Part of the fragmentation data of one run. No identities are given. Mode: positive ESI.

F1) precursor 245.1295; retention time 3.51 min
245.132 100
237.794 10
235.099 13
233.131 12
225.030 13
215.076 10
184.078 9
179.977 10
154.075 23
149.078 9
148.075 10
132.102 47
131.048 11
126.051 12
120.083 21
113.099 11
99.061 8
85.101 19

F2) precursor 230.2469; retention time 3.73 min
230.248 100
219.068 5
217.088 5
212.232 8
212.122 4
202.116 6
189.016 3
181.123 6
181.098 19
180.015 3
170.070 3
163.092 5
162.945 5
136.002 6
116.072 5
98.063 4
91.056 3
86.098 4

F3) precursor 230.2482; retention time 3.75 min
230.249 100
212.131 4
189.108 2
187.081 2
181.094 20
175.050 3
171.115 2
167.947 2
160.036 3
149.027 3
142.100 3
128.947 2
125.078 3
113.073 4
110.071 4
102.056 3
98.056 4
85.102 3

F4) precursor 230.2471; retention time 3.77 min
230.249 100
223.052 6
214.083 7
212.107 6
190.853 6
181.096 36
175.028 6
170.046 7
169.088 6
166.004 6
162.020 6
158.098 7
125.064 7
119.089 7
107.065 6
107.048 6
104.019 7
86.099 15

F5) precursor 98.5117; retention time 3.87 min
97.010 11
96.010 97
88.024 16
88.003 8
87.004 100

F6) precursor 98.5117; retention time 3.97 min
96.008 100
87.874 6
87.004 48

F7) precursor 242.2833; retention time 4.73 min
242.287 100
225.130 7
222.908 6
215.022 9
202.017 12
200.916 7
197.144 13
177.970 14
167.998 5
162.012 9
154.077 13
141.141 8
138.136 11
121.102 7
120.082 9
97.989 7
86.095 16
74.931 8

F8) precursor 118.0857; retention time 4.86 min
118.084 100
107.020 4
96.936 4
94.941 1
76.932 12
75.945 4
74.939 3

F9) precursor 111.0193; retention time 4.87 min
111.019 7
109.007 4
107.012 10
106.014 61
102.069 5
101.005 5
98.009 10
97.993 4
97.975 5
97.029 6
97.009 100
96.008 21
88.021 21
88.002 14
87.005 10
78.996 6

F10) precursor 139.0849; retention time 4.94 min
139.088 100
123.074 9
122.068 6
121.064 18
116.973 9
110.073 8
95.049 6
80.951 8

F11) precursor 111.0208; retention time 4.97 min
111.018 5
109.016 9
108.912 5
108.016 8
107.013 20
106.014 81
105.994 6
105.012 9
102.953 10
100.014 11
99.945 6
99.010 6
98.006 15
97.008 100
96.002 13
88.005 28
87.000 5

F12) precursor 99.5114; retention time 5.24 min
98.007 23
97.010 100
88.022 10
88.004 26
87.005 15
83.995 13

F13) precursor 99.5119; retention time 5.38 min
98.012 17
97.030 17
97.009 100
92.947 8
88.023 11
88.000 32

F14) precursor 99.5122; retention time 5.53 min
98.006 10
97.008 100
96.009 7
91.057 10
89.004 9
88.005 19
87.004 7

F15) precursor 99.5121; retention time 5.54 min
97.027 24
97.009 100
89.001 13
88.022 14
88.004 28

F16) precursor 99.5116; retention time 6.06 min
97.009 100
96.987 10
92.946 6
88.001 9
74.937 7

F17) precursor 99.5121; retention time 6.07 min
97.010 100
92.947 6
88.003 22

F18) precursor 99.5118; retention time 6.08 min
97.031 11
97.008 100
89.000 7
88.002 26
76.930 6

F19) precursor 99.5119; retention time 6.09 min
98.007 19
97.988 18
97.029 24
97.008 81
96.864 10
92.946 15
88.999 12
88.118 11
88.004 100
74.936 24

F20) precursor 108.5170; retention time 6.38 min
106.037 100
98.010 77
89.004 55
80.055 34

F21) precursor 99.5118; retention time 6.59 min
98.006 7
97.950 5
97.009 100
90.032 7
89.003 7
88.025 7
88.004 39

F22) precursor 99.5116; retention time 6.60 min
98.012 8
97.083 9
97.010 100
88.004 35
83.937 6

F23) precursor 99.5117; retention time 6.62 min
98.004 52
97.010 100
88.005 30
74.958 9
74.942 26

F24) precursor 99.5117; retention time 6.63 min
98.006 11
97.010 100
94.943 7
88.020 7
88.005 20

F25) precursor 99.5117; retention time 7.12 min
97.009 100
96.920 6
90.001 6
87.985 6
79.997 8

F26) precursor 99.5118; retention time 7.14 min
98.007 100
97.007 61
96.015 16
88.002 48

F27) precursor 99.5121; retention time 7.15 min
97.009 100
92.936 10
88.005 17
79.000 13
74.935 8

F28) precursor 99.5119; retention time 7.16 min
98.005 6
97.090 10
97.010 100
92.944 4
89.003 8
88.004 21

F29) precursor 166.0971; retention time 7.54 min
166.094 100
150.066 4
149.106 7
147.095 8
138.094 3
125.071 16
124.087 71
121.071 5
120.078 5
117.950 5
107.057 10
97.054 5
84.043 4

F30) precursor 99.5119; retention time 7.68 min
98.010 25
97.009 100
88.005 35
83.045 9
79.001 10

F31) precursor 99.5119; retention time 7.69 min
98.011 24
97.009 100
88.004 53

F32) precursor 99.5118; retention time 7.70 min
97.042 10
97.010 100
88.008 23
78.998 12

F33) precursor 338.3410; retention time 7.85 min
338.345 100
304.309 11
303.305 23
299.163 14
294.323 9
282.287 10
279.086 9
254.280 11
235.237 10
226.226 10
177.165 16
156.894 11
156.137 9
149.130 19
135.115 10
128.106 16
97.057 10
80.946 9

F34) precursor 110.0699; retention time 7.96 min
110.071 49
107.012 17
106.013 60
102.954 4
100.016 7
98.009 14
97.008 100
88.004 23

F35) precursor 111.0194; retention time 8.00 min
109.021 5
107.012 5
106.014 82
101.011 3
99.007 3
98.006 27
97.009 100
88.999 9
88.003 44
78.992 4

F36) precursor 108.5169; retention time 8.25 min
106.013 70
97.855 80
96.008 80
87.996 90
82.067 100

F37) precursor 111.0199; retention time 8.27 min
111.021 6
107.012 39
106.014 57
101.020 7
98.006 23
97.008 100
96.988 5
89.006 7
88.004 26

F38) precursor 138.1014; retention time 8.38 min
138.100 100
122.081 15
112.071 9
97.076 17
97.039 12
94.064 9
93.042 8
80.043 7

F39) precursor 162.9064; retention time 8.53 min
151.986 100
151.960 52
148.963 48
148.078 85
139.078 65
134.981 85
133.977 96
132.965 26
124.089 39
120.054 43
119.970 72
115.962 26

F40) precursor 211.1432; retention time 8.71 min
211.140 100
209.191 5
183.144 10
171.128 7
168.173 6
151.052 8
115.052 7
106.038 13

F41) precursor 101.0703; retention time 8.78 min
101.069 100
99.004 11
94.942 11
88.006 7

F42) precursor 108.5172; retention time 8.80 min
108.078 100
107.970 37

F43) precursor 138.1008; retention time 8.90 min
138.100 100
123.067 5
122.079 7
121.076 15
116.973 9
110.066 10
98.060 13
95.065 12

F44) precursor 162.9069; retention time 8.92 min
148.080 49
147.082 44
146.072 63
144.048 37
139.061 44
134.975 33
124.070 28
117.980 56
114.960 100
107.058 93
97.073 67

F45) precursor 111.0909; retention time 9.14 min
111.089 100
106.014 20
98.015 11
97.042 7
97.009 37
96.950 11
93.043 8
88.003 10
87.005 10
82.937 5

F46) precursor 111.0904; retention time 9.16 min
111.091 100
107.010 14
106.014 19
98.007 23
97.010 60
88.003 21
79.000 14

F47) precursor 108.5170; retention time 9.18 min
107.009 100
106.016 61

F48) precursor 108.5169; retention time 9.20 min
108.521 79
97.013 71
93.044 100

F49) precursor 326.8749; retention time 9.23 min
325.303 9
325.263 14
325.162 33
325.122 12
309.114 13
284.138 10
282.987 10
281.905 12
268.086 12
266.271 10
232.866 10
207.122 15
190.894 12
124.085 10
120.985 13
97.094 13
95.005 9
90.977 100

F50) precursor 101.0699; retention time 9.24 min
101.071 100
99.002 5

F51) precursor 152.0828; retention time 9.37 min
152.083 100
136.100 24
134.070 21
124.085 36
122.085 17
111.062 33
110.096 34
110.070 62
110.050 40
108.066 28
95.057 21
94.063 17
93.032 21
82.938 19

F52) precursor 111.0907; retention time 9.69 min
111.090 100
107.014 8
105.899 4
97.109 4
97.012 7

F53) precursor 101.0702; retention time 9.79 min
101.070 100
82.935 11

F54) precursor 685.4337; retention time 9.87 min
685.433 100
496.263 1

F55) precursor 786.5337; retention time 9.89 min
786.535 3
664.464 3
663.454 7
125.086 10
124.086 100
123.092 9
122.095 11
105.069 5

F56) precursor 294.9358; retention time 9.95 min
293.093 14
277.207 7
238.131 11
227.951 9
226.953 26
212.103 9
211.104 13
211.065 8
198.127 10
172.095 10
171.075 8
159.804 8
158.962 56
157.045 8
125.132 8
112.119 15
91.976 7
90.976 100

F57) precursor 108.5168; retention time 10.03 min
107.016 10
106.014 24
105.013 10
98.012 18
97.007 45
96.010 48
95.011 4
94.945 4
92.941 5
89.941 4
88.002 4
87.003 100
86.902 6
83.976 4
82.998 6
74.929 4

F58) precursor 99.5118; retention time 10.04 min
98.007 14
97.009 100
89.006 4
88.003 27

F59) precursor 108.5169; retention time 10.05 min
107.014 3
106.015 19
105.013 4
99.007 6
98.015 3
97.031 3
97.008 15
96.009 100
95.011 6
90.946 3
88.002 7
87.004 97
86.006 5
77.996 5

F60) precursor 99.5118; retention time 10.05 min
98.007 15
97.009 100
96.009 11
92.946 3
88.003 21
87.003 11
79.016 3
78.999 4

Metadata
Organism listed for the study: Escherichia coli
Instrument: maXis 4G
Extract: solid-phase extraction, methanol eluate
Medium: tryptic soy broth
Material: culture supernatant
Project: AMG Bloom Attack
Tags: bacteria, cultures, bloom
